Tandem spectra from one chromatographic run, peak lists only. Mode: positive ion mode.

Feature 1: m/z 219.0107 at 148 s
peak & mass & RelativeIntensity \\
1 & 99.003 & 9 \\
2 & 125.975 & 8 \\
3 & 140.997 & 13 \\
4 & 143.983 & 45 \\
5 & 145.967 & 6 \\
6 & 157.002 & 5 \\
7 & 158.955 & 9 \\
8 & 159.007 & 100 \\
9 & 168.948 & 5 \\
10 & 219.008 & 8 \\

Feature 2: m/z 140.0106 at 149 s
peak & mass & RelativeIntensity \\
1 & 78.998 & 27 \\
2 & 80.994 & 43 \\
3 & 97.007 & 100 \\
4 & 99.000 & 53 \\
5 & 110.007 & 21 \\
6 & 117.015 & 20 \\
7 & 119.014 & 22 \\
8 & 124.965 & 29 \\
9 & 125.006 & 26 \\
10 & 125.976 & 17 \\

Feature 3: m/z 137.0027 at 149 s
peak & mass & RelativeIntensity \\
1 & 77.987 & 40 \\
2 & 78.993 & 8 \\
3 & 86.002 & 31 \\
4 & 86.992 & 72 \\
5 & 95.009 & 100 \\
6 & 95.999 & 84 \\
7 & 104.014 & 29 \\
8 & 109.009 & 7 \\
9 & 116.006 & 14 \\
10 & 118.948 & 7 \\

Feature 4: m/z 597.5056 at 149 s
peak & mass & RelativeIntensity \\
1 & 79.024 & 8 \\
2 & 154.986 & 12 \\
3 & 172.997 & 10 \\
4 & 424.481 & 8 \\
5 & 451.484 & 16 \\
6 & 519.496 & 32 \\
7 & 528.497 & 100 \\
8 & 529.006 & 10 \\
9 & 529.505 & 11 \\
10 & 537.502 & 9 \\

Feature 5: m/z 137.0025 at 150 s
peak & mass & RelativeIntensity \\
1 & 76.997 & 5 \\
2 & 77.986 & 21 \\
3 & 86.003 & 20 \\
4 & 86.992 & 59 \\
5 & 87.997 & 4 \\
6 & 95.009 & 100 \\
7 & 95.999 & 75 \\
8 & 104.014 & 33 \\
9 & 116.004 & 12 \\
10 & 118.948 & 5 \\

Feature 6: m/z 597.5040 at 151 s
peak & mass & RelativeIntensity \\
1 & 154.984 & 18 \\
2 & 170.961 & 9 \\
3 & 320.946 & 13 \\
4 & 442.500 & 11 \\
5 & 507.499 & 11 \\
6 & 519.487 & 24 \\
7 & 528.497 & 100 \\
8 & 528.996 & 27 \\
9 & 545.956 & 15 \\
10 & 565.963 & 15 \\

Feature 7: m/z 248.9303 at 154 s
peak & mass & RelativeIntensity \\
1 & 110.911 & 18 \\
2 & 153.890 & 12 \\
3 & 155.892 & 36 \\
4 & 159.005 & 19 \\
5 & 170.915 & 60 \\
6 & 173.902 & 53 \\
7 & 174.900 & 14 \\
8 & 186.932 & 21 \\
9 & 188.925 & 100 \\
10 & 191.913 & 26 \\

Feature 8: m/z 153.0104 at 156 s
peak & mass & RelativeIntensity \\
1 & 78.996 & 29 \\
2 & 97.007 & 100 \\
3 & 101.015 & 17 \\
4 & 104.994 & 19 \\
5 & 109.012 & 17 \\
6 & 110.018 & 29 \\
7 & 118.016 & 23 \\
8 & 139.001 & 17 \\
9 & 140.980 & 17 \\
10 & 141.013 & 17 \\

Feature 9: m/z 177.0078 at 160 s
peak & mass & RelativeIntensity \\
1 & 86.003 & 33 \\
2 & 86.997 & 16 \\
3 & 95.009 & 100 \\
4 & 96.005 & 30 \\
5 & 104.015 & 32 \\
6 & 105.013 & 13 \\
7 & 116.005 & 25 \\
8 & 117.004 & 27 \\
9 & 125.010 & 14 \\
10 & 147.007 & 14 \\

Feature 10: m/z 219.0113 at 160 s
peak & mass & RelativeIntensity \\
1 & 119.933 & 7 \\
2 & 140.997 & 8 \\
3 & 143.984 & 51 \\
4 & 152.968 & 6 \\
5 & 158.952 & 8 \\
6 & 159.007 & 100 \\
7 & 160.955 & 6 \\
8 & 161.001 & 14 \\
9 & 200.999 & 11 \\
10 & 219.010 & 9 \\

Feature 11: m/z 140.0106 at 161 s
peak & mass & RelativeIntensity \\
1 & 78.995 & 16 \\
2 & 90.991 & 20 \\
3 & 97.009 & 100 \\
4 & 98.999 & 35 \\
5 & 101.993 & 29 \\
6 & 104.959 & 13 \\
7 & 110.009 & 48 \\
8 & 117.011 & 31 \\
9 & 122.968 & 14 \\
10 & 124.968 & 20 \\

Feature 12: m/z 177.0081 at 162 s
peak & mass & RelativeIntensity \\
1 & 86.003 & 40 \\
2 & 86.998 & 16 \\
3 & 95.009 & 100 \\
4 & 96.007 & 30 \\
5 & 97.003 & 11 \\
6 & 104.014 & 42 \\
7 & 105.012 & 14 \\
8 & 108.995 & 10 \\
9 & 116.006 & 28 \\
10 & 117.004 & 10 \\

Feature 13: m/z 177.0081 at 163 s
peak & mass & RelativeIntensity \\
1 & 86.003 & 32 \\
2 & 86.994 & 19 \\
3 & 95.009 & 100 \\
4 & 96.007 & 38 \\
5 & 97.004 & 8 \\
6 & 104.014 & 39 \\
7 & 105.012 & 17 \\
8 & 116.006 & 29 \\
9 & 117.004 & 20 \\
10 & 125.011 & 17 \\

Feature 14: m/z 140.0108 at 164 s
peak & mass & RelativeIntensity \\
1 & 78.995 & 20 \\
2 & 88.991 & 10 \\
3 & 92.984 & 12 \\
4 & 97.008 & 46 \\
5 & 99.003 & 100 \\
6 & 105.000 & 9 \\
7 & 110.010 & 14 \\
8 & 117.014 & 12 \\
9 & 124.959 & 10 \\
10 & 125.970 & 14 \\

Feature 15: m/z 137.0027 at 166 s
peak & mass & RelativeIntensity \\
1 & 77.988 & 37 \\
2 & 86.003 & 29 \\
3 & 86.994 & 70 \\
4 & 87.926 & 8 \\
5 & 95.010 & 100 \\
6 & 95.998 & 71 \\
7 & 102.956 & 8 \\
8 & 104.014 & 30 \\
9 & 116.007 & 17 \\
10 & 125.011 & 12 \\

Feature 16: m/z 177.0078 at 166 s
peak & mass & RelativeIntensity \\
1 & 86.003 & 38 \\
2 & 86.998 & 21 \\
3 & 95.009 & 100 \\
4 & 96.006 & 27 \\
5 & 104.014 & 45 \\
6 & 105.013 & 13 \\
7 & 116.006 & 24 \\
8 & 117.003 & 15 \\
9 & 125.011 & 12 \\
10 & 126.009 & 15 \\

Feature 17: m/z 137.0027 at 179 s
peak & mass & RelativeIntensity \\
1 & 77.989 & 20 \\
2 & 86.002 & 19 \\
3 & 86.993 & 69 \\
4 & 87.997 & 8 \\
5 & 95.008 & 100 \\
6 & 95.999 & 69 \\
7 & 97.005 & 6 \\
8 & 104.014 & 33 \\
9 & 105.003 & 7 \\
10 & 116.006 & 19 \\

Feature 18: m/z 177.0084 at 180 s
peak & mass & RelativeIntensity \\
1 & 86.003 & 24 \\
2 & 86.995 & 21 \\
3 & 95.010 & 100 \\
4 & 96.006 & 23 \\
5 & 104.014 & 46 \\
6 & 105.013 & 12 \\
7 & 116.007 & 25 \\
8 & 117.004 & 23 \\
9 & 118.000 & 12 \\
10 & 126.010 & 14 \\

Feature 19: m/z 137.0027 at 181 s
peak & mass & RelativeIntensity \\
1 & 76.998 & 9 \\
2 & 77.987 & 22 \\
3 & 86.003 & 38 \\
4 & 86.993 & 76 \\
5 & 95.009 & 100 \\
6 & 95.999 & 62 \\
7 & 97.003 & 16 \\
8 & 104.013 & 43 \\
9 & 116.006 & 23 \\
10 & 125.011 & 18 \\

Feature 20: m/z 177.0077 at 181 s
peak & mass & RelativeIntensity \\
1 & 86.003 & 20 \\
2 & 86.997 & 20 \\
3 & 95.009 & 100 \\
4 & 96.007 & 23 \\
5 & 104.015 & 44 \\
6 & 105.013 & 10 \\
7 & 116.007 & 29 \\
8 & 117.005 & 14 \\
9 & 125.010 & 12 \\
10 & 147.006 & 10 \\

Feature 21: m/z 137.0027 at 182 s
peak & mass & RelativeIntensity \\
1 & 76.996 & 10 \\
2 & 77.987 & 15 \\
3 & 86.003 & 21 \\
4 & 86.992 & 72 \\
5 & 95.010 & 100 \\
6 & 95.998 & 70 \\
7 & 100.983 & 6 \\
8 & 102.955 & 7 \\
9 & 104.015 & 42 \\
10 & 116.006 & 24 \\

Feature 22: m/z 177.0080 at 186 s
peak & mass & RelativeIntensity \\
1 & 86.003 & 31 \\
2 & 86.993 & 16 \\
3 & 95.009 & 100 \\
4 & 96.004 & 38 \\
5 & 104.014 & 40 \\
6 & 105.013 & 11 \\
7 & 116.007 & 24 \\
8 & 117.999 & 9 \\
9 & 125.012 & 12 \\
10 & 126.010 & 11 \\

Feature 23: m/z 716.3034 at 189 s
peak & mass & RelativeIntensity \\
1 & 135.116 & 28 \\
2 & 137.132 & 31 \\
3 & 149.133 & 38 \\
4 & 205.196 & 36 \\
5 & 237.028 & 24 \\
6 & 249.186 & 29 \\
7 & 279.039 & 27 \\
8 & 411.083 & 26 \\
9 & 441.376 & 100 \\
10 & 467.073 & 28 \\

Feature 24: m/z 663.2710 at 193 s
peak & mass & RelativeIntensity \\
1 & 79.021 & 76 \\
2 & 219.019 & 46 \\
3 & 237.028 & 67 \\
4 & 261.030 & 52 \\
5 & 276.997 & 42 \\
6 & 279.039 & 100 \\
7 & 335.033 & 45 \\
8 & 585.260 & 52 \\
9 & 585.763 & 29 \\
10 & 594.270 & 32 \\

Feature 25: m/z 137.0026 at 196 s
peak & mass & RelativeIntensity \\
1 & 77.988 & 38 \\
2 & 86.003 & 25 \\
3 & 86.994 & 67 \\
4 & 95.010 & 100 \\
5 & 95.999 & 76 \\
6 & 97.008 & 12 \\
7 & 104.014 & 58 \\
8 & 105.002 & 8 \\
9 & 116.007 & 13 \\
10 & 125.011 & 12 \\

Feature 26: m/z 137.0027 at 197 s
peak & mass & RelativeIntensity \\
1 & 77.987 & 20 \\
2 & 86.002 & 18 \\
3 & 86.993 & 94 \\
4 & 87.999 & 13 \\
5 & 95.009 & 100 \\
6 & 95.998 & 79 \\
7 & 97.005 & 13 \\
8 & 104.014 & 62 \\
9 & 107.000 & 10 \\
10 & 116.004 & 14 \\

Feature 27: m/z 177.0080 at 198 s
peak & mass & RelativeIntensity \\
1 & 86.002 & 34 \\
2 & 86.997 & 27 \\
3 & 95.009 & 100 \\
4 & 96.004 & 22 \\
5 & 104.014 & 51 \\
6 & 105.012 & 17 \\
7 & 116.006 & 31 \\
8 & 117.004 & 26 \\
9 & 118.001 & 11 \\
10 & 125.012 & 15 \\

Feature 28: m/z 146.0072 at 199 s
peak & mass & RelativeIntensity \\
1 & 77.990 & 20 \\
2 & 86.005 & 38 \\
3 & 86.994 & 55 \\
4 & 90.946 & 36 \\
5 & 95.010 & 100 \\
6 & 95.999 & 20 \\
7 & 99.005 & 21 \\
8 & 104.014 & 41 \\
9 & 116.007 & 19 \\
10 & 134.921 & 45 \\

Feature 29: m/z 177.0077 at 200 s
peak & mass & RelativeIntensity \\
1 & 86.002 & 19 \\
2 & 86.995 & 22 \\
3 & 87.995 & 9 \\
4 & 95.009 & 100 \\
5 & 96.007 & 27 \\
6 & 97.005 & 10 \\
7 & 104.014 & 36 \\
8 & 105.013 & 19 \\
9 & 116.006 & 26 \\
10 & 117.002 & 11 \\

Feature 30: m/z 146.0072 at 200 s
peak & mass & RelativeIntensity \\
1 & 76.998 & 29 \\
2 & 86.007 & 23 \\
3 & 86.992 & 46 \\
4 & 88.968 & 15 \\
5 & 90.947 & 22 \\
6 & 95.009 & 61 \\
7 & 95.998 & 59 \\
8 & 104.015 & 100 \\
9 & 107.990 & 16 \\
10 & 129.988 & 16 \\

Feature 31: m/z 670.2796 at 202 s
peak & mass & RelativeIntensity \\
1 & 219.017 & 26 \\
2 & 237.029 & 48 \\
3 & 279.038 & 100 \\
4 & 393.072 & 15 \\
5 & 483.104 & 18 \\
6 & 592.269 & 79 \\
7 & 592.771 & 38 \\
8 & 593.780 & 54 \\
9 & 601.276 & 38 \\
10 & 601.778 & 22 \\

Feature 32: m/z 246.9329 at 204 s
peak & mass & RelativeIntensity \\
1 & 125.003 & 25 \\
2 & 143.012 & 52 \\
3 & 143.982 & 53 \\
4 & 153.893 & 22 \\
5 & 159.007 & 100 \\
6 & 168.992 & 36 \\
7 & 171.905 & 30 \\
8 & 186.929 & 64 \\
9 & 187.003 & 43 \\
10 & 189.917 & 25 \\

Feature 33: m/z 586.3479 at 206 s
peak & mass & RelativeIntensity \\
1 & 201.163 & 7 \\
2 & 224.154 & 8 \\
3 & 517.334 & 7 \\
4 & 527.312 & 7 \\
5 & 533.316 & 19 \\
6 & 545.318 & 8 \\
7 & 547.341 & 100 \\
8 & 547.843 & 63 \\
9 & 548.343 & 19 \\
10 & 548.848 & 7 \\

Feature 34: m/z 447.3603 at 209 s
peak & mass & RelativeIntensity \\
1 & 105.070 & 9 \\
2 & 120.080 & 18 \\
3 & 123.116 & 5 \\
4 & 148.112 & 4 \\
5 & 204.178 & 21 \\
6 & 218.190 & 7 \\
7 & 288.272 & 100 \\
8 & 289.274 & 23 \\
9 & 430.327 & 4 \\
10 & 447.357 & 51 \\

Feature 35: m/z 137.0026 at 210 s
peak & mass & RelativeIntensity \\
1 & 70.001 & 5 \\
2 & 77.988 & 31 \\
3 & 86.002 & 18 \\
4 & 86.993 & 49 \\
5 & 95.009 & 100 \\
6 & 95.998 & 59 \\
7 & 96.997 & 6 \\
8 & 102.952 & 10 \\
9 & 104.015 & 49 \\
10 & 116.006 & 25 \\

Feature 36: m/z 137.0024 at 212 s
peak & mass & RelativeIntensity \\
1 & 77.987 & 19 \\
2 & 86.004 & 37 \\
3 & 86.993 & 100 \\
4 & 95.008 & 85 \\
5 & 95.999 & 69 \\
6 & 97.996 & 12 \\
7 & 104.016 & 42 \\
8 & 106.999 & 7 \\
9 & 116.007 & 12 \\
10 & 125.011 & 32 \\

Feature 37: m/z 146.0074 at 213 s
peak & mass & RelativeIntensity \\
1 & 76.997 & 20 \\
2 & 77.988 & 17 \\
3 & 80.024 & 20 \\
4 & 86.994 & 82 \\
5 & 90.951 & 22 \\
6 & 95.010 & 100 \\
7 & 95.999 & 25 \\
8 & 104.014 & 71 \\
9 & 125.011 & 20 \\
10 & 125.973 & 27 \\

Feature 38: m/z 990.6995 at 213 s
peak & mass & RelativeIntensity \\
1 & 177.165 & 18 \\
2 & 187.149 & 19 \\
3 & 189.165 & 24 \\
4 & 423.328 & 31 \\
5 & 441.337 & 84 \\
6 & 442.344 & 20 \\
7 & 451.324 & 48 \\
8 & 469.332 & 60 \\
9 & 487.344 & 100 \\
10 & 488.348 & 24 \\

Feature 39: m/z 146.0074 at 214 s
peak & mass & RelativeIntensity \\
1 & 86.004 & 64 \\
2 & 86.995 & 48 \\
3 & 87.999 & 31 \\
4 & 90.949 & 38 \\
5 & 95.007 & 100 \\
6 & 95.095 & 27 \\
7 & 96.000 & 86 \\
8 & 104.013 & 35 \\
9 & 105.040 & 23 \\
10 & 108.958 & 21 \\

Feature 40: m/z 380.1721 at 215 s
peak & mass & RelativeIntensity \\
1 & 125.011 & 48 \\
2 & 134.980 & 69 \\
3 & 152.990 & 100 \\
4 & 171.000 & 73 \\
5 & 232.151 & 40 \\
6 & 289.166 & 74 \\
7 & 321.176 & 75 \\
8 & 328.175 & 48 \\
9 & 342.172 & 76 \\
10 & 351.181 & 51 \\

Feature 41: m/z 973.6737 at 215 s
peak & mass & RelativeIntensity \\
1 & 119.086 & 45 \\
2 & 173.132 & 47 \\
3 & 175.148 & 89 \\
4 & 177.165 & 41 \\
5 & 187.148 & 100 \\
6 & 201.166 & 60 \\
7 & 423.326 & 62 \\
8 & 441.336 & 97 \\
9 & 451.321 & 46 \\
10 & 487.340 & 53 \\

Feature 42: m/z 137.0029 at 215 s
peak & mass & RelativeIntensity \\
1 & 77.988 & 26 \\
2 & 85.990 & 8 \\
3 & 86.001 & 9 \\
4 & 86.993 & 85 \\
5 & 95.009 & 100 \\
6 & 95.088 & 10 \\
7 & 95.998 & 77 \\
8 & 104.015 & 44 \\
9 & 116.008 & 27 \\
10 & 125.007 & 12 \\

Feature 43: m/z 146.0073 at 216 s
peak & mass & RelativeIntensity \\
1 & 70.957 & 18 \\
2 & 77.988 & 33 \\
3 & 86.003 & 48 \\
4 & 86.993 & 80 \\
5 & 90.949 & 46 \\
6 & 95.009 & 100 \\
7 & 96.000 & 56 \\
8 & 104.019 & 46 \\
9 & 134.921 & 17 \\
10 & 136.916 & 16 \\

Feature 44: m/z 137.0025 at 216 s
peak & mass & RelativeIntensity \\
1 & 77.000 & 14 \\
2 & 77.987 & 52 \\
3 & 86.005 & 38 \\
4 & 86.993 & 100 \\
5 & 87.994 & 15 \\
6 & 95.009 & 68 \\
7 & 96.001 & 59 \\
8 & 104.015 & 39 \\
9 & 104.999 & 15 \\
10 & 116.005 & 30 \\

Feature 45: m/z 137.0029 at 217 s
peak & mass & RelativeIntensity \\
1 & 86.002 & 41 \\
2 & 86.992 & 55 \\
3 & 87.999 & 15 \\
4 & 95.009 & 100 \\
5 & 96.000 & 54 \\
6 & 99.006 & 9 \\
7 & 104.013 & 40 \\
8 & 107.000 & 9 \\
9 & 108.012 & 8 \\
10 & 116.004 & 10 \\

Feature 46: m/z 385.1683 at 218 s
peak & mass & RelativeIntensity \\
1 & 122.038 & 5 \\
2 & 124.054 & 4 \\
3 & 139.074 & 5 \\
4 & 149.024 & 100 \\
5 & 150.028 & 8 \\
6 & 151.038 & 6 \\
7 & 152.044 & 9 \\
8 & 179.034 & 20 \\
9 & 195.066 & 80 \\
10 & 196.070 & 5 \\

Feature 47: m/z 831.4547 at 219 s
peak & mass & RelativeIntensity \\
1 & 79.020 & 53 \\
2 & 85.028 & 32 \\
3 & 115.039 & 17 \\
4 & 127.039 & 35 \\
5 & 129.055 & 21 \\
6 & 175.061 & 100 \\
7 & 189.164 & 13 \\
8 & 301.217 & 25 \\
9 & 397.313 & 67 \\
10 & 398.313 & 17 \\

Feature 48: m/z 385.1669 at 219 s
peak & mass & RelativeIntensity \\
1 & 96.059 & 6 \\
2 & 122.036 & 5 \\
3 & 139.076 & 9 \\
4 & 149.025 & 100 \\
5 & 150.027 & 7 \\
6 & 152.049 & 15 \\
7 & 167.072 & 10 \\
8 & 179.036 & 13 \\
9 & 195.066 & 93 \\
10 & 196.070 & 7 \\

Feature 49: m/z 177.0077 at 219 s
peak & mass & RelativeIntensity \\
1 & 86.004 & 28 \\
2 & 86.994 & 18 \\
3 & 95.009 & 100 \\
4 & 96.006 & 32 \\
5 & 104.014 & 54 \\
6 & 105.012 & 14 \\
7 & 116.005 & 13 \\
8 & 117.005 & 14 \\
9 & 125.009 & 12 \\
10 & 146.008 & 9 \\

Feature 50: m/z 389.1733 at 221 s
peak & mass & RelativeIntensity \\
1 & 133.066 & 22 \\
2 & 137.060 & 100 \\
3 & 175.112 & 30 \\
4 & 179.004 & 29 \\
5 & 197.012 & 47 \\
6 & 207.139 & 34 \\
7 & 215.023 & 55 \\
8 & 350.167 & 76 \\
9 & 350.666 & 23 \\
10 & 387.149 & 71 \\

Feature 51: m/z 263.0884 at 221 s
peak & mass & RelativeIntensity \\
1 & 79.020 & 38 \\
2 & 123.046 & 11 \\
3 & 137.058 & 13 \\
4 & 160.992 & 47 \\
5 & 179.003 & 50 \\
6 & 180.009 & 11 \\
7 & 184.008 & 15 \\
8 & 197.014 & 100 \\
9 & 215.023 & 78 \\
10 & 216.027 & 11 \\

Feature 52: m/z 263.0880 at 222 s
peak & mass & RelativeIntensity \\
1 & 79.020 & 51 \\
2 & 123.045 & 23 \\
3 & 160.023 & 13 \\
4 & 160.991 & 36 \\
5 & 179.005 & 54 \\
6 & 184.005 & 10 \\
7 & 197.014 & 63 \\
8 & 215.023 & 100 \\
9 & 216.028 & 13 \\
10 & 230.053 & 10 \\

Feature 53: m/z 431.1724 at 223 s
peak & mass & RelativeIntensity \\
1 & 100.080 & 9 \\
2 & 119.087 & 8 \\
3 & 152.049 & 11 \\
4 & 163.078 & 11 \\
5 & 179.035 & 100 \\
6 & 179.082 & 8 \\
7 & 195.068 & 34 \\
8 & 263.091 & 35 \\
9 & 279.128 & 8 \\
10 & 431.172 & 10 \\

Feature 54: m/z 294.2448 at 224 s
peak & mass & RelativeIntensity \\
1 & 79.021 & 100 \\
2 & 91.051 & 22 \\
3 & 95.008 & 39 \\
4 & 116.005 & 58 \\
5 & 119.087 & 31 \\
6 & 134.979 & 64 \\
7 & 146.011 & 27 \\
8 & 151.114 & 25 \\
9 & 152.989 & 63 \\
10 & 225.161 & 21 \\

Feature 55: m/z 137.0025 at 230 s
peak & mass & RelativeIntensity \\
1 & 77.984 & 16 \\
2 & 80.012 & 14 \\
3 & 86.003 & 34 \\
4 & 86.993 & 100 \\
5 & 87.977 & 11 \\
6 & 95.010 & 56 \\
7 & 95.999 & 89 \\
8 & 102.953 & 17 \\
9 & 116.995 & 11 \\
10 & 125.007 & 24 \\

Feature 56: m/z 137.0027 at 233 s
peak & mass & RelativeIntensity \\
1 & 77.986 & 14 \\
2 & 79.025 & 14 \\
3 & 86.004 & 23 \\
4 & 86.993 & 65 \\
5 & 91.089 & 13 \\
6 & 95.010 & 100 \\
7 & 95.998 & 78 \\
8 & 97.003 & 13 \\
9 & 104.016 & 12 \\
10 & 116.006 & 31 \\

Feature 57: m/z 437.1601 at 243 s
peak & mass & RelativeIntensity \\
1 & 105.046 & 10 \\
2 & 105.068 & 18 \\
3 & 107.087 & 11 \\
4 & 133.067 & 25 \\
5 & 150.072 & 10 \\
6 & 165.092 & 60 \\
7 & 181.087 & 24 \\
8 & 193.086 & 100 \\
9 & 419.244 & 10 \\
10 & 420.257 & 12 \\

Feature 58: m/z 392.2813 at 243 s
peak & mass & RelativeIntensity \\
1 & 81.067 & 10 \\
2 & 134.097 & 12 \\
3 & 147.112 & 8 \\
4 & 164.099 & 10 \\
5 & 204.175 & 100 \\
6 & 205.180 & 8 \\
7 & 258.183 & 11 \\
8 & 276.196 & 41 \\
9 & 277.204 & 20 \\
10 & 392.285 & 9 \\

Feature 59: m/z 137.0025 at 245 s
peak & mass & RelativeIntensity \\
1 & 77.991 & 20 \\
2 & 86.003 & 39 \\
3 & 86.996 & 37 \\
4 & 95.009 & 60 \\
5 & 95.996 & 61 \\
6 & 102.947 & 9 \\
7 & 102.971 & 18 \\
8 & 104.015 & 100 \\
9 & 105.004 & 17 \\
10 & 108.013 & 13 \\

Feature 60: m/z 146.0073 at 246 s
peak & mass & RelativeIntensity \\
1 & 70.959 & 39 \\
2 & 72.936 & 17 \\
3 & 73.938 & 18 \\
4 & 74.897 & 19 \\
5 & 86.007 & 24 \\
6 & 86.993 & 46 \\
7 & 90.955 & 19 \\
8 & 95.008 & 100 \\
9 & 96.003 & 24 \\
10 & 104.016 & 57 \\

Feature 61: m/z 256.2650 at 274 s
peak & mass & RelativeIntensity \\
1 & 83.044 & 8 \\
2 & 88.076 & 9 \\
3 & 93.070 & 8 \\
4 & 133.961 & 17 \\
5 & 141.917 & 7 \\
6 & 142.927 & 8 \\
7 & 158.983 & 23 \\
8 & 169.100 & 8 \\
9 & 173.997 & 9 \\
10 & 256.266 & 100 \\

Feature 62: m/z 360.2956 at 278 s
peak & mass & RelativeIntensity \\
1 & 79.020 & 100 \\
2 & 79.051 & 13 \\
3 & 88.072 & 14 \\
4 & 167.150 & 18 \\
5 & 203.042 & 12 \\
6 & 207.110 & 23 \\
7 & 224.893 & 18 \\
8 & 247.246 & 21 \\
9 & 253.877 & 15 \\
10 & 282.282 & 17 \\

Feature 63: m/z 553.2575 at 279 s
peak & mass & RelativeIntensity \\
1 & 73.028 & 5 \\
2 & 185.893 & 3 \\
3 & 189.163 & 3 \\
4 & 251.052 & 7 \\
5 & 307.118 & 7 \\
6 & 316.048 & 5 \\
7 & 363.173 & 21 \\
8 & 419.186 & 3 \\
9 & 419.241 & 4 \\
10 & 553.259 & 100 \\

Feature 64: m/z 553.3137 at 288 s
peak & mass & RelativeIntensity \\
1 & 79.020 & 7 \\
2 & 225.041 & 8 \\
3 & 251.047 & 100 \\
4 & 299.064 & 8 \\
5 & 307.108 & 46 \\
6 & 363.172 & 82 \\
7 & 364.177 & 10 \\
8 & 419.238 & 62 \\
9 & 420.243 & 10 \\
10 & 475.301 & 28 \\

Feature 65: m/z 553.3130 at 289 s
peak & mass & RelativeIntensity \\
1 & 225.044 & 6 \\
2 & 251.047 & 100 \\
3 & 252.054 & 6 \\
4 & 307.110 & 51 \\
5 & 308.111 & 5 \\
6 & 363.174 & 78 \\
7 & 364.182 & 8 \\
8 & 419.237 & 45 \\
9 & 420.239 & 13 \\
10 & 475.300 & 22 \\

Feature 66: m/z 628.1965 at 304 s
peak & mass & RelativeIntensity \\
1 & 73.046 & 27 \\
2 & 91.057 & 31 \\
3 & 223.064 & 54 \\
4 & 225.043 & 89 \\
5 & 285.011 & 59 \\
6 & 299.062 & 100 \\
7 & 355.070 & 87 \\
8 & 356.072 & 30 \\
9 & 359.029 & 28 \\
10 & 371.103 & 47 \\

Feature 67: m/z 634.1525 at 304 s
peak & mass & RelativeIntensity \\
1 & 228.051 & 2 \\
2 & 285.188 & 2 \\
3 & 300.069 & 2 \\
4 & 303.064 & 3 \\
5 & 358.071 & 3 \\
6 & 422.185 & 2 \\
7 & 468.187 & 1 \\
8 & 469.252 & 1 \\
9 & 602.119 & 2 \\
10 & 634.153 & 100 \\

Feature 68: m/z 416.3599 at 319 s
peak & mass & RelativeIntensity \\
1 & 79.020 & 100 \\
2 & 83.083 & 16 \\
3 & 96.085 & 10 \\
4 & 119.084 & 23 \\
5 & 121.100 & 14 \\
6 & 156.138 & 11 \\
7 & 231.105 & 12 \\
8 & 321.316 & 28 \\
9 & 338.349 & 54 \\
10 & 339.346 & 16 \\

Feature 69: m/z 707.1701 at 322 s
peak & mass & RelativeIntensity \\
1 & 73.045 & 1 \\
2 & 191.001 & 1 \\
3 & 227.038 & 1 \\
4 & 288.010 & 1 \\
5 & 302.054 & 2 \\
6 & 303.064 & 2 \\
7 & 357.066 & 2 \\
8 & 361.023 & 1 \\
9 & 373.095 & 2 \\
10 & 707.174 & 100 \\

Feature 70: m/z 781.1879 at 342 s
peak & mass & RelativeIntensity \\
1 & 115.137 & 2 \\
2 & 154.054 & 2 \\
3 & 223.064 & 2 \\
4 & 285.027 & 2 \\
5 & 372.093 & 3 \\
6 & 374.090 & 3 \\
7 & 447.115 & 3 \\
8 & 487.243 & 2 \\
9 & 550.143 & 2 \\
10 & 781.188 & 100 \\

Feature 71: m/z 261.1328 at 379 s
peak & mass & RelativeIntensity \\
1 & 110.958 & 9 \\
2 & 119.088 & 4 \\
3 & 123.921 & 5 \\
4 & 124.960 & 6 \\
5 & 131.054 & 5 \\
6 & 145.065 & 5 \\
7 & 194.015 & 15 \\
8 & 205.115 & 6 \\
9 & 238.877 & 4 \\
10 & 261.132 & 100 \\

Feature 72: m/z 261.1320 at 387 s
peak & mass & RelativeIntensity \\
1 & 92.948 & 9 \\
2 & 93.071 & 6 \\
3 & 105.032 & 12 \\
4 & 116.972 & 9 \\
5 & 146.075 & 6 \\
6 & 156.969 & 8 \\
7 & 170.995 & 8 \\
8 & 194.013 & 12 \\
9 & 203.111 & 7 \\
10 & 261.133 & 100 \\

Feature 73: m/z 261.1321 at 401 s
peak & mass & RelativeIntensity \\
1 & 92.934 & 5 \\
2 & 109.941 & 5 \\
3 & 116.066 & 5 \\
4 & 147.080 & 6 \\
5 & 170.997 & 13 \\
6 & 179.112 & 4 \\
7 & 194.012 & 6 \\
8 & 199.009 & 4 \\
9 & 245.154 & 5 \\
10 & 261.131 & 100 \\

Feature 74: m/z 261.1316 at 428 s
peak & mass & RelativeIntensity \\
1 & 102.942 & 4 \\
2 & 116.972 & 6 \\
3 & 128.060 & 7 \\
4 & 154.948 & 4 \\
5 & 155.058 & 7 \\
6 & 170.993 & 18 \\
7 & 194.013 & 8 \\
8 & 195.016 & 5 \\
9 & 210.883 & 5 \\
10 & 261.132 & 100 \\

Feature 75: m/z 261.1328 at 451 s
peak & mass & RelativeIntensity \\
1 & 107.048 & 3 \\
2 & 110.960 & 4 \\
3 & 115.969 & 6 \\
4 & 128.063 & 4 \\
5 & 135.045 & 4 \\
6 & 159.080 & 7 \\
7 & 170.998 & 6 \\
8 & 194.013 & 8 \\
9 & 214.985 & 4 \\
10 & 261.131 & 100 \\

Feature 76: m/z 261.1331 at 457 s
peak & mass & RelativeIntensity \\
1 & 92.861 & 5 \\
2 & 106.056 & 4 \\
3 & 111.030 & 5 \\
4 & 139.075 & 4 \\
5 & 145.068 & 5 \\
6 & 147.080 & 10 \\
7 & 154.947 & 5 \\
8 & 179.104 & 4 \\
9 & 189.009 & 4 \\
10 & 261.133 & 100 \\

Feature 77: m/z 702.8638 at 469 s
peak & mass & RelativeIntensity \\
1 & 90.977 & 41 \\
2 & 158.965 & 49 \\
3 & 226.952 & 100 \\
4 & 294.941 & 8 \\
5 & 362.927 & 30 \\
6 & 430.917 & 26 \\
7 & 498.906 & 3 \\
8 & 566.890 & 3 \\

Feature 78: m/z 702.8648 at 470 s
peak & mass & RelativeIntensity \\
1 & 90.977 & 100 \\
2 & 133.087 & 13 \\
3 & 158.963 & 40 \\
4 & 226.950 & 32 \\
5 & 288.927 & 9 \\
6 & 369.200 & 10 \\
7 & 382.889 & 11 \\
8 & 430.918 & 10 \\
9 & 559.081 & 9 \\
10 & 597.767 & 11 \\

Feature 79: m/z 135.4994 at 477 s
peak & mass & RelativeIntensity \\
1 & 72.935 & 16 \\
2 & 77.987 & 34 \\
3 & 86.004 & 39 \\
4 & 86.992 & 35 \\
5 & 90.002 & 16 \\
6 & 90.947 & 58 \\
7 & 95.009 & 70 \\
8 & 95.999 & 100 \\
9 & 104.013 & 42 \\
10 & 105.004 & 20 \\

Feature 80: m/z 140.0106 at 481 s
peak & mass & RelativeIntensity \\
1 & 78.995 & 31 \\
2 & 88.991 & 21 \\
3 & 97.007 & 81 \\
4 & 98.002 & 21 \\
5 & 99.003 & 100 \\
6 & 104.108 & 20 \\
7 & 109.968 & 41 \\
8 & 117.020 & 24 \\
9 & 124.968 & 43 \\
10 & 125.973 & 30 \\

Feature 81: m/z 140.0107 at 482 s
peak & mass & RelativeIntensity \\
1 & 78.994 & 11 \\
2 & 80.992 & 24 \\
3 & 97.007 & 100 \\
4 & 99.003 & 53 \\
5 & 106.957 & 8 \\
6 & 110.008 & 17 \\
7 & 117.014 & 17 \\
8 & 119.015 & 8 \\
9 & 123.985 & 9 \\
10 & 124.994 & 8 \\

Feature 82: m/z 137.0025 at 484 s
peak & mass & RelativeIntensity \\
1 & 77.987 & 19 \\
2 & 86.002 & 36 \\
3 & 86.993 & 68 \\
4 & 87.995 & 9 \\
5 & 94.981 & 7 \\
6 & 95.009 & 100 \\
7 & 95.999 & 75 \\
8 & 104.014 & 62 \\
9 & 116.005 & 25 \\
10 & 125.010 & 8 \\

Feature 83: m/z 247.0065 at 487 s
peak & mass & RelativeIntensity \\
1 & 90.903 & 17 \\
2 & 125.002 & 24 \\
3 & 143.011 & 55 \\
4 & 143.982 & 46 \\
5 & 159.007 & 100 \\
6 & 168.918 & 27 \\
7 & 168.992 & 37 \\
8 & 171.905 & 31 \\
9 & 186.927 & 61 \\
10 & 187.002 & 86 \\

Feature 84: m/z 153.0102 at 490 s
peak & mass & RelativeIntensity \\
1 & 72.937 & 19 \\
2 & 78.996 & 22 \\
3 & 79.020 & 32 \\
4 & 90.946 & 25 \\
5 & 97.008 & 100 \\
6 & 104.994 & 26 \\
7 & 108.958 & 21 \\
8 & 123.007 & 23 \\
9 & 140.979 & 25 \\
10 & 141.016 & 24 \\

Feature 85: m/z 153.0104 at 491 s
peak & mass & RelativeIntensity \\
1 & 78.995 & 45 \\
2 & 90.948 & 38 \\
3 & 97.008 & 100 \\
4 & 101.014 & 44 \\
5 & 104.995 & 31 \\
6 & 108.990 & 28 \\
7 & 110.016 & 31 \\
8 & 123.009 & 46 \\
9 & 140.980 & 33 \\
10 & 141.016 & 31 \\

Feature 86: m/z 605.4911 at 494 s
peak & mass & RelativeIntensity \\
1 & 152.947 & 54 \\
2 & 154.945 & 14 \\
3 & 155.933 & 22 \\
4 & 168.961 & 15 \\
5 & 170.957 & 100 \\
6 & 188.967 & 26 \\
7 & 247.933 & 14 \\
8 & 545.494 & 74 \\
9 & 545.988 & 19 \\
10 & 575.490 & 13 \\

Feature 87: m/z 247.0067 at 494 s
peak & mass & RelativeIntensity \\
1 & 125.002 & 24 \\
2 & 143.012 & 40 \\
3 & 143.981 & 24 \\
4 & 153.892 & 12 \\
5 & 159.007 & 100 \\
6 & 168.919 & 13 \\
7 & 168.993 & 32 \\
8 & 171.903 & 28 \\
9 & 186.929 & 49 \\
10 & 187.003 & 60 \\

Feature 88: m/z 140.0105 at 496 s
peak & mass & RelativeIntensity \\
1 & 78.996 & 70 \\
2 & 79.020 & 19 \\
3 & 88.992 & 20 \\
4 & 93.986 & 19 \\
5 & 97.007 & 100 \\
6 & 99.006 & 89 \\
7 & 101.993 & 19 \\
8 & 104.989 & 21 \\
9 & 110.009 & 44 \\
10 & 117.013 & 44 \\

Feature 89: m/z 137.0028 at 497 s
peak & mass & RelativeIntensity \\
1 & 76.997 & 12 \\
2 & 77.987 & 49 \\
3 & 86.005 & 21 \\
4 & 86.993 & 88 \\
5 & 95.009 & 100 \\
6 & 95.999 & 74 \\
7 & 98.000 & 8 \\
8 & 104.015 & 45 \\
9 & 116.005 & 13 \\
10 & 125.011 & 17 \\

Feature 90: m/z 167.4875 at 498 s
peak & mass & RelativeIntensity \\
1 & 78.014 & 20 \\
2 & 100.000 & 34 \\
3 & 101.999 & 72 \\
4 & 108.017 & 21 \\
5 & 109.007 & 30 \\
6 & 123.992 & 38 \\
7 & 134.920 & 45 \\
8 & 134.957 & 100 \\
9 & 152.932 & 22 \\
10 & 152.967 & 47 \\

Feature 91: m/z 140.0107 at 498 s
peak & mass & RelativeIntensity \\
1 & 78.996 & 36 \\
2 & 81.017 & 20 \\
3 & 81.985 & 17 \\
4 & 94.970 & 14 \\
5 & 97.007 & 100 \\
6 & 99.004 & 85 \\
7 & 106.949 & 14 \\
8 & 106.990 & 15 \\
9 & 117.012 & 20 \\
10 & 124.963 & 38 \\

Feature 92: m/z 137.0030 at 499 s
peak & mass & RelativeIntensity \\
1 & 77.986 & 29 \\
2 & 86.002 & 38 \\
3 & 86.993 & 100 \\
4 & 95.009 & 93 \\
5 & 95.999 & 80 \\
6 & 97.003 & 21 \\
7 & 104.014 & 92 \\
8 & 108.007 & 20 \\
9 & 116.005 & 35 \\
10 & 125.009 & 17 \\

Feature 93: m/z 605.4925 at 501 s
peak & mass & RelativeIntensity \\
1 & 137.921 & 16 \\
2 & 152.948 & 68 \\
3 & 155.932 & 24 \\
4 & 168.961 & 24 \\
5 & 170.958 & 100 \\
6 & 188.968 & 18 \\
7 & 545.488 & 97 \\
8 & 545.989 & 24 \\
9 & 566.484 & 17 \\
10 & 575.487 & 21 \\

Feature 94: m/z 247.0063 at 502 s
peak & mass & RelativeIntensity \\
1 & 125.002 & 33 \\
2 & 140.997 & 29 \\
3 & 143.012 & 62 \\
4 & 143.985 & 38 \\
5 & 153.894 & 24 \\
6 & 159.007 & 98 \\
7 & 168.991 & 42 \\
8 & 171.904 & 28 \\
9 & 186.928 & 54 \\
10 & 187.002 & 100 \\

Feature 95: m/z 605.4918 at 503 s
peak & mass & RelativeIntensity \\
1 & 137.923 & 15 \\
2 & 152.947 & 78 \\
3 & 155.934 & 16 \\
4 & 170.958 & 100 \\
5 & 188.971 & 15 \\
6 & 545.487 & 88 \\
7 & 545.988 & 18 \\
8 & 565.957 & 16 \\
9 & 566.490 & 14 \\
10 & 575.496 & 30 \\

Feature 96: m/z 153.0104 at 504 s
peak & mass & RelativeIntensity \\
1 & 78.995 & 26 \\
2 & 90.946 & 24 \\
3 & 97.008 & 100 \\
4 & 101.014 & 32 \\
5 & 110.021 & 20 \\
6 & 118.018 & 21 \\
7 & 123.010 & 17 \\
8 & 140.982 & 28 \\
9 & 141.020 & 37 \\
10 & 141.991 & 19 \\

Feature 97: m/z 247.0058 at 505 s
peak & mass & RelativeIntensity \\
1 & 125.001 & 29 \\
2 & 143.013 & 48 \\
3 & 143.984 & 26 \\
4 & 153.895 & 24 \\
5 & 159.008 & 100 \\
6 & 168.920 & 15 \\
7 & 168.991 & 18 \\
8 & 171.904 & 45 \\
9 & 186.930 & 37 \\
10 & 187.002 & 67 \\

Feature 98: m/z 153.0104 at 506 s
peak & mass & RelativeIntensity \\
1 & 72.935 & 56 \\
2 & 78.996 & 70 \\
3 & 97.006 & 100 \\
4 & 101.014 & 47 \\
5 & 104.997 & 60 \\
6 & 108.991 & 39 \\
7 & 110.017 & 41 \\
8 & 123.008 & 37 \\
9 & 140.981 & 51 \\
10 & 141.016 & 52 \\

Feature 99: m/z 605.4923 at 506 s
peak & mass & RelativeIntensity \\
1 & 137.921 & 11 \\
2 & 152.947 & 37 \\
3 & 155.934 & 13 \\
4 & 170.958 & 100 \\
5 & 188.966 & 9 \\
6 & 527.483 & 8 \\
7 & 536.483 & 16 \\
8 & 545.486 & 94 \\
9 & 545.998 & 20 \\
10 & 575.494 & 13 \\

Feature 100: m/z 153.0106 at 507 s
peak & mass & RelativeIntensity \\
1 & 78.996 & 56 \\
2 & 90.946 & 26 \\
3 & 97.009 & 100 \\
4 & 101.013 & 39 \\
5 & 104.993 & 34 \\
6 & 108.990 & 20 \\
7 & 110.020 & 55 \\
8 & 123.009 & 33 \\
9 & 140.981 & 66 \\
10 & 141.018 & 66 \\

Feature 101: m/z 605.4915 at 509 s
peak & mass & RelativeIntensity \\
1 & 152.946 & 60 \\
2 & 155.934 & 18 \\
3 & 170.958 & 100 \\
4 & 171.958 & 15 \\
5 & 188.969 & 27 \\
6 & 245.937 & 13 \\
7 & 545.488 & 84 \\
8 & 545.988 & 30 \\
9 & 565.953 & 12 \\
10 & 575.491 & 21 \\

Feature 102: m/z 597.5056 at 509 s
peak & mass & RelativeIntensity \\
1 & 136.976 & 13 \\
2 & 451.493 & 29 \\
3 & 498.498 & 18 \\
4 & 507.500 & 25 \\
5 & 519.494 & 19 \\
6 & 528.498 & 100 \\
7 & 529.002 & 32 \\
8 & 537.494 & 18 \\
9 & 545.952 & 11 \\
10 & 565.966 & 13 \\

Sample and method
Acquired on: Maxis II HD Bruker q-TOF
Study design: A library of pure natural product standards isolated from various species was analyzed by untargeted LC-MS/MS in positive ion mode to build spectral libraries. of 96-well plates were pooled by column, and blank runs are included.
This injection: run type: standard
Dataset: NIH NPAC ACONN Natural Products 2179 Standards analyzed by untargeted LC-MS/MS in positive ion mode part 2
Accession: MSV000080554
